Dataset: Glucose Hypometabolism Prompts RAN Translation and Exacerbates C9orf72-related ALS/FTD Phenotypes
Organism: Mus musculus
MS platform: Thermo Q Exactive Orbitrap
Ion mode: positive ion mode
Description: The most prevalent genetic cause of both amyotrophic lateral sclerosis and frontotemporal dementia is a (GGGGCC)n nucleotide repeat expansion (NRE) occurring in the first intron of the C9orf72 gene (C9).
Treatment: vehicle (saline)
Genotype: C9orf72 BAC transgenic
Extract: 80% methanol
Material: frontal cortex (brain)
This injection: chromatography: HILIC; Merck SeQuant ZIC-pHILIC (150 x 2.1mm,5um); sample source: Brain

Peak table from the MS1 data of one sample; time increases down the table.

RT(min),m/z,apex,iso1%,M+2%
8.35,684.200,3.3e4,-,-
8.35,124.024,2.8e4,-,-
8.35,216.048,2.2e4,-,-
8.35,131.089,1.7e4,-,-
8.37,174.013,9.4e4,-,-
8.37,175.022,6.4e4,-,-
8.37,104.118,5.8e4,-,-
8.37,359.102,5.6e4,-,-
8.37,127.050,3.5e4,-,-
8.37,224.087,2.7e4,-,-
8.37,187.180,2.4e4,-,-
8.37,270.144,2.4e4,-,-
8.39,204.994,9.8e4,-,-
8.39,310.175,7.1e4,-,-
8.39,226.090,5.4e4,-,-
8.39,291.025,4.6e4,-,-
8.39,191.102,4.4e4,-,-
8.39,250.050,4.2e4,-,-
8.39,215.039,3.7e4,-,-
8.39,178.107,3.7e4,-,-
8.39,310.070,3.3e4,-,-
8.39,256.016,3.2e4,-,-
8.39,325.037,3.1e4,-,-
8.39,112.039,2.9e4,-,-
8.39,104.129,2.3e4,-,-
8.39,174.075,1.8e4,-,-
8.39,197.980,1.8e4,-,-
8.39,163.086,1.8e4,-,-
8.39,186.148,1.7e4,-,-
8.41,182.031,1.6e5,-,-
8.41,104.117,4.8e4,-,-
8.41,197.004,4.6e4,-,-
8.41,269.043,4.0e4,-,-
8.41,226.047,3.8e4,-,-
8.41,215.063,2.7e4,-,-
8.41,332.001,2.2e4,-,-
8.41,233.914,1.9e4,-,-
8.43,156.076,6.9e4,-,-
8.43,184.045,4.6e4,-,-
8.43,280.138,3.9e4,-,-
8.43,227.113,2.8e4,-,-
8.43,308.090,2.6e4,-,-
8.43,223.008,2.2e4,-,-
8.45,189.123,7.4e4,-,-
8.45,140.070,3.3e4,-,-
8.45,611.181,2.5e4,-,-
8.47,100.112,7.0e4,-,-
8.47,207.077,6.1e4,-,-
8.47,242.052,6.0e4,-,-
8.47,145.985,4.5e4,-,-
8.47,137.107,3.6e4,-,-
8.47,127.061,3.4e4,-,-
8.47,400.885,2.6e4,-,-
8.49,146.081,2.1e5,-,-
8.49,185.021,6.8e4,-,-
8.49,369.212,5.1e4,-,-
8.49,357.211,1.6e4,-,-
8.51,173.091,5.2e4,-,-
8.51,79.989,4.9e4,-,-
8.51,321.912,2.3e4,-,-
8.53,184.094,9.5e4,-,-
8.53,207.158,4.9e4,-,-
8.55,185.091,4.1e4,-,-
8.58,212.127,1.6e5,-,-
8.58,143.117,3.9e4,-,-
8.62,270.201,2.8e5,-,-
8.62,207.206,1.1e5,-,-
8.62,265.211,7.0e4,-,-
8.62,107.966,5.6e4,-,-
8.66,147.117,2.4e5,-,-
8.66,148.993,3.5e4,-,-
8.68,140.001,1.8e5,-,-
8.68,329.004,5.0e4,-,-
8.68,225.029,3.6e4,-,-
8.70,161.107,2.5e4,-,-
8.72,147.117,2.3e5,-,-
8.72,124.075,2.1e5,-,-
8.72,147.044,9.9e4,-,-
8.72,180.044,7.8e4,-,-
8.72,118.065,5.8e4,-,-
8.72,280.048,3.9e4,-,-
8.72,164.070,3.6e4,-,-
8.72,111.091,3.1e4,-,-
8.72,124.024,2.6e4,-,-
8.72,164.081,2.3e4,-,-
8.74,132.076,2.9e5,-,-
8.74,225.071,1.5e5,-,-
8.74,226.044,1.5e5,-,-
8.74,123.044,1.4e5,-,-
8.74,144.101,1.1e5,-,-
8.74,217.154,8.2e4,-,-
8.74,119.049,7.1e4,-,-
8.74,149.117,6.7e4,-,-
8.74,144.047,6.0e4,-,-
8.74,223.107,5.9e4,-,-
8.74,157.097,4.6e4,-,-
8.74,112.050,4.5e4,-,-
8.74,240.065,3.5e4,-,-
8.74,162.123,3.4e4,-,-
8.74,153.102,3.0e4,-,-
8.74,261.143,2.7e4,-,-
8.74,227.069,2.6e4,-,-
8.74,384.032,2.5e4,-,-
8.74,248.026,2.4e4,-,-
8.74,167.012,1.9e4,-,-
8.76,122.071,8.9e4,-,-
8.76,150.112,6.4e4,-,-
8.76,145.133,5.6e4,-,-
8.76,304.007,4.0e4,-,-
8.76,302.030,3.9e4,-,-
8.76,321.074,3.2e4,-,-
8.76,201.086,2.7e4,-,-
8.76,224.185,2.4e4,-,-
8.76,121.064,1.9e4,-,-
8.79,262.981,1.2e5,-,-
8.79,357.212,4.9e4,-,-
8.79,308.047,3.3e4,-,-
8.79,157.133,3.2e4,-,-
8.79,130.122,2.7e4,-,-
8.79,84.057,2.4e4,-,-
8.79,173.128,2.3e4,-,-
8.79,183.024,1.9e4,-,-
8.79,161.128,1.6e4,-,-
8.81,146.165,1.8e5,-,-
8.81,183.061,6.6e4,-,-
8.81,72.081,6.1e4,-,-
8.81,137.079,5.6e4,-,-
8.81,135.055,3.6e4,-,-
8.81,156.101,3.6e4,-,-
8.81,343.056,3.5e4,-,-
8.81,158.012,2.5e4,-,-
8.81,160.180,2.2e4,-,-
8.81,305.097,2.1e4,-,-
8.81,263.031,2.1e4,-,-
8.81,98.096,1.9e4,-,-
8.81,98.060,1.7e4,-,-
8.81,245.042,1.7e4,-,-
8.81,227.048,1.7e4,-,-
8.81,223.052,1.6e4,-,-
8.83,116.107,2.7e5,6,-
8.83,144.065,1.6e5,-,-
8.83,304.174,9.6e4,12,-
8.83,143.081,9.2e4,-,-
8.83,247.003,5.3e4,-,-
8.83,160.096,3.8e4,-,-
8.83,120.102,3.7e4,-,-
8.83,112.039,3.7e4,-,-
8.83,230.139,2.9e4,-,-
8.83,260.043,2.8e4,-,-
8.83,230.230,2.8e4,-,-
8.83,159.099,2.1e4,-,-
8.83,170.081,2.0e4,-,-
8.83,257.123,1.9e4,-,-
8.83,162.008,1.9e4,-,-
8.83,221.020,1.9e4,-,-
8.83,379.993,1.7e4,-,-
8.85,173.091,2.2e5,8,-
8.85,200.022,2.1e5,-,-
8.85,134.081,8.6e4,-,-
8.85,213.123,5.8e4,-,-
8.85,244.093,5.0e4,-,-
8.85,184.045,4.0e4,-,-
8.85,125.090,2.8e4,-,-
8.85,183.073,2.7e4,-,-
8.85,118.122,2.3e4,-,-
8.85,211.126,2.2e4,-,-
8.85,196.003,2.0e4,-,-
8.85,302.973,2.0e4,-,-
8.85,237.978,1.8e4,-,-
8.85,226.072,1.8e4,-,-
8.85,83.062,1.6e4,-,-
8.85,196.096,1.5e4,-,-
8.87,100.112,1.8e5,-,-
8.87,184.108,8.1e4,-,-
8.87,220.970,2.9e4,-,-
8.87,244.931,2.7e4,-,-
8.87,248.112,2.4e4,-,-
8.87,140.037,2.2e4,-,-
8.87,174.112,2.0e4,-,-
8.87,758.217,1.8e4,-,-
8.87,174.148,1.7e4,-,-
8.87,170.117,1.6e4,-,-
8.87,131.089,1.5e4,-,-
8.87,121.076,1.5e4,-,-
8.87,147.168,1.5e4,-,-
8.87,216.079,1.5e4,-,-
8.89,206.027,7.1e4,-,-
8.89,224.063,3.2e4,-,-
8.89,107.049,2.9e4,-,-
8.89,244.057,2.3e4,-,-
8.89,163.086,2.1e4,-,-
8.89,223.008,1.9e4,-,-
8.89,165.065,1.8e4,-,-
8.89,201.123,1.7e4,-,-
8.89,278.954,1.6e4,-,-
8.89,286.941,1.5e4,-,-
8.92,224.112,1.2e5,-,-
8.92,148.039,1.9e4,-,-
8.92,207.080,1.9e4,-,-
8.92,199.107,1.9e4,-,-
8.92,83.063,1.5e4,-,-
8.94,231.000,1.3e5,-,-
8.94,106.045,5.5e4,-,-
8.94,121.039,4.1e4,-,-
8.94,334.973,2.9e4,-,-
8.94,352.122,2.4e4,-,-
8.94,224.087,2.3e4,-,-
8.94,312.991,1.9e4,-,-
8.94,291.008,1.8e4,-,-
8.94,246.973,1.6e4,-,-
8.96,100.075,1.6e5,-,-
8.96,112.999,1.4e5,-,-
8.96,209.018,8.9e4,-,-
8.96,186.123,7.2e4,-,-
8.96,154.026,5.6e4,-,-
8.96,180.101,5.2e4,-,-
8.96,184.071,3.6e4,-,-
8.96,206.102,3.1e4,-,-
8.96,227.113,3.1e4,-,-
8.96,163.125,2.9e4,-,-
8.96,218.033,2.7e4,-,-
8.96,127.061,2.3e4,-,-
8.96,136.087,2.3e4,-,-
8.96,127.123,2.1e4,-,-
8.96,180.068,1.9e4,-,-
8.96,140.047,1.9e4,-,-
8.96,286.995,1.6e4,-,-
8.96,242.230,1.5e4,-,-
8.98,146.018,4.7e4,-,-
8.98,131.118,4.4e4,-,-
8.98,117.065,3.7e4,-,-
8.98,216.160,2.8e4,-,-
8.98,171.089,2.3e4,-,-
8.98,180.076,2.0e4,-,-
8.98,354.284,2.0e4,-,-
8.98,178.107,1.8e4,-,-
8.98,179.127,1.6e4,-,-
8.98,225.195,1.6e4,-,-
8.98,152.099,1.5e4,-,-
8.98,141.091,1.4e4,-,-
9.00,120.055,5.4e4,-,-
9.00,87.044,4.2e4,-,-
9.00,165.136,2.9e4,-,-
9.00,134.060,2.5e4,-,-
9.00,214.144,2.5e4,-,-
9.00,118.090,2.5e4,-,-
9.00,230.113,2.0e4,-,-
9.02,244.128,2.3e5,12,-
9.02,197.089,1.3e5,-,-
9.02,185.114,7.4e4,-,-
9.02,122.060,5.0e4,-,-
9.02,89.107,4.2e4,-,-
9.02,393.296,3.7e4,-,-
9.02,158.165,3.5e4,-,-
9.02,141.102,3.4e4,-,-
9.02,231.133,3.3e4,-,-
9.02,316.079,2.3e4,-,-
9.02,226.047,2.1e4,-,-
9.02,170.099,1.5e4,-,-
9.02,213.063,1.5e4,-,-
9.05,294.144,2.8e4,-,-
9.05,92.070,2.8e4,-,-
9.05,340.197,2.7e4,-,-
9.05,188.127,2.1e4,-,-
9.05,201.086,1.6e4,-,-
9.07,84.081,2.8e5,6,-
9.07,155.081,7.0e4,-,-
9.07,156.138,3.9e4,-,-
9.07,277.088,3.0e4,-,-
9.07,168.945,2.7e4,-,-
9.07,209.091,1.7e4,-,-
9.07,168.113,1.6e4,-,-
9.09,176.128,2.0e5,8,-
9.09,205.068,1.9e5,-,-
9.09,218.113,8.7e4,-,-
9.09,176.139,6.7e4,-,-
9.09,127.086,5.4e4,-,-
9.09,173.078,5.1e4,-,-
9.09,406.130,4.9e4,-,-
9.09,177.086,4.9e4,-,-
9.09,405.198,4.0e4,-,-
9.09,169.097,3.8e4,-,-
9.09,247.096,3.0e4,-,-
9.09,211.996,3.0e4,-,-
9.09,189.123,2.2e4,-,-
9.09,126.074,1.9e4,-,-
9.09,291.117,1.7e4,-,-
9.09,186.943,1.7e4,-,-
9.09,167.117,1.6e4,-,-
9.09,86.023,1.6e4,-,-
9.09,200.102,1.5e4,-,-
9.09,170.117,1.5e4,-,-
9.11,103.086,1.5e5,-,-
9.11,90.091,1.2e5,-,-
9.11,99.055,4.8e4,-,-
9.11,280.138,2.5e4,-,-
9.11,208.127,1.6e4,-,-
9.11,186.075,1.5e4,-,-
9.13,213.098,2.9e5,-,-
9.13,203.102,2.3e5,-,-
9.13,284.133,1.3e5,-,-
9.13,145.985,3.5e4,-,-
9.13,160.071,3.0e4,-,-
9.13,146.092,2.5e4,-,-
9.13,154.049,1.9e4,-,-
9.13,188.139,1.9e4,-,-
9.13,174.076,1.8e4,-,-
9.15,147.076,1.2e5,-,-
9.15,174.033,6.8e4,-,-
9.15,596.215,4.0e4,-,-
9.15,152.081,3.3e4,-,-
9.15,140.081,2.8e4,-,-
9.15,187.180,2.4e4,-,-
9.15,142.097,1.8e4,-,-
9.15,204.086,1.5e4,-,-
9.15,431.139,1.4e4,-,-
9.18,76.076,2.4e4,-,-
9.20,194.102,1.1e5,-,-
9.20,109.076,8.7e4,-,-
9.20,140.070,7.0e4,-,-
9.20,223.092,3.0e4,-,-
9.20,188.091,2.6e4,-,-
9.20,407.109,2.0e4,-,-
9.20,233.062,1.8e4,-,-
9.22,204.109,4.7e4,-,-
9.22,158.081,4.1e4,-,-
9.22,248.123,3.1e4,-,-
9.22,191.163,3.0e4,-,-
9.22,186.995,3.0e4,-,-
9.22,232.128,2.9e4,-,-
9.22,163.127,2.4e4,-,-
9.22,214.099,1.8e4,-,-
9.22,158.044,1.8e4,-,-
9.22,153.077,1.6e4,-,-
9.24,197.053,1.0e5,-,-
9.24,245.074,8.4e4,-,-
9.24,175.071,5.9e4,-,-
9.24,106.082,3.6e4,-,-
9.24,163.126,3.0e4,-,-
9.24,70.065,2.7e4,-,-
9.24,400.886,2.7e4,-,-
9.24,181.096,2.5e4,-,-
9.24,214.179,1.7e4,-,-
9.24,304.898,1.6e4,-,-
9.24,106.091,1.5e4,-,-
9.26,127.105,9.7e4,-,-
9.26,263.159,4.0e4,-,-
9.26,149.059,1.6e4,-,-
9.29,127.050,1.8e5,-,-
9.29,184.063,1.4e5,-,-
9.29,105.074,6.4e4,-,-
9.29,209.034,3.0e4,-,-
9.29,204.097,1.8e4,-,-
9.29,317.173,1.4e4,-,-
9.31,268.103,1.9e5,-,-
9.31,247.139,1.8e5,9,-
9.31,154.086,1.3e5,-,-
9.31,168.122,8.5e4,-,-
9.31,322.909,8.3e4,-,-
9.31,161.070,3.1e4,-,-
9.31,228.195,3.0e4,-,-
9.31,207.097,2.5e4,-,-
9.31,107.083,2.3e4,-,-
9.31,229.117,1.9e4,-,-
9.31,279.685,1.8e4,-,-
9.31,211.032,1.6e4,-,-
9.31,103.955,1.5e4,-,-
9.33,88.075,2.6e5,5,-
9.33,156.076,1.2e5,11,-
9.33,190.107,6.6e4,-,-
9.33,260.171,6.4e4,-,-
9.33,167.081,4.6e4,-,-
9.33,128.081,4.3e4,-,-
9.33,113.090,2.3e4,-,-
9.33,278.902,1.8e4,-,-
9.35,174.087,1.7e5,-,-
9.35,163.053,8.9e4,-,-
9.35,172.115,7.1e4,-,-
9.35,233.914,5.2e4,-,-
9.35,110.060,4.6e4,-,-
9.35,89.071,2.8e4,-,-
9.35,321.165,2.5e4,-,-
9.35,187.107,2.4e4,-,-
9.35,136.021,2.3e4,-,-
9.35,149.026,1.8e4,-,-
9.35,173.164,1.7e4,-,-
9.35,194.153,1.6e4,-,-
9.35,178.143,1.6e4,-,-
9.35,338.883,1.4e4,-,-
9.37,276.143,9.3e4,-,-
9.37,230.113,5.9e4,-,-
9.37,188.035,5.7e4,-,-
9.37,177.086,4.6e4,-,-
9.37,193.143,4.1e4,-,-
9.37,261.144,3.0e4,-,-
9.37,175.118,2.3e4,-,-
9.37,180.086,2.2e4,-,-
9.37,142.948,2.2e4,-,-
9.37,235.080,2.0e4,-,-
9.37,253.179,1.9e4,-,-
